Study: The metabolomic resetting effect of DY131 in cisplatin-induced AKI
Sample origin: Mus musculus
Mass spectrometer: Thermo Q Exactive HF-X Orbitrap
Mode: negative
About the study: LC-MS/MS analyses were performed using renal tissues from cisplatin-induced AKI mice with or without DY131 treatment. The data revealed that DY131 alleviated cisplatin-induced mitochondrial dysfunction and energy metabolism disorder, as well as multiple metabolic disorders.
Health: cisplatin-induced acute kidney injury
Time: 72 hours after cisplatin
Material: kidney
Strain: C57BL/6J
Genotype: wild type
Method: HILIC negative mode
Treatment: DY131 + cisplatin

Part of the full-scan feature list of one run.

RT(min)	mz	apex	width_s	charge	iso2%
0.41	228.871	2.9e6	4	-	-
0.41	226.874	2.6e6	4	-	-
0.41	215.001	2.1e6	3	-	-
0.42	465.302	1.2e8	4	1	-
0.42	172.990	1.2e8	4	1	4
0.42	187.006	1.1e8	4	1	4
0.42	93.033	5.3e6	4	-	-
0.42	293.178	4.7e6	4	-	-
0.42	265.148	4.5e6	3	-	-
0.42	360.066	4.0e6	4	-	-
0.42	107.049	3.8e6	4	-	-
0.42	477.303	1.9e6	4	-	-
0.44	186.044	2.6e6	4	-	-
0.44	463.289	2.3e6	4	-	-
0.44	374.044	1.3e6	4	-	-
0.45	339.199	9.2e6	5	1	-
0.45	233.012	1.5e6	4	-	-
0.45	481.298	8.6e5	3	-	-
0.45	239.996	6.4e5	4	-	-
0.47	212.001	3.1e8	5	1	4
0.47	325.183	1.4e7	4	1	-
0.47	311.169	1.4e7	4	1	-
0.47	303.052	5.9e6	4	-	-
0.47	79.956	1.5e6	6	-	-
0.47	302.056	1.2e6	4	-	-
0.47	132.044	1.0e6	3	-	-
0.47	80.964	5.3e5	6	-	-
0.48	119.975	9.0e6	3	-	-
0.48	297.152	3.6e6	4	-	-
0.48	362.080	2.6e6	4	-	-
0.48	330.062	6.2e5	4	-	-
0.50	251.095	6.1e6	3	1	-
0.50	217.016	2.8e6	4	-	-
0.50	135.970	2.6e6	13	-	-
0.50	239.059	1.2e6	6	-	-
0.51	116.906	5.3e7	3	-	-
0.51	118.903	5.1e7	3	-	-
0.51	120.900	1.8e7	3	-	-
0.51	162.893	2.1e6	3	-	-
0.51	122.897	2.1e6	3	-	-
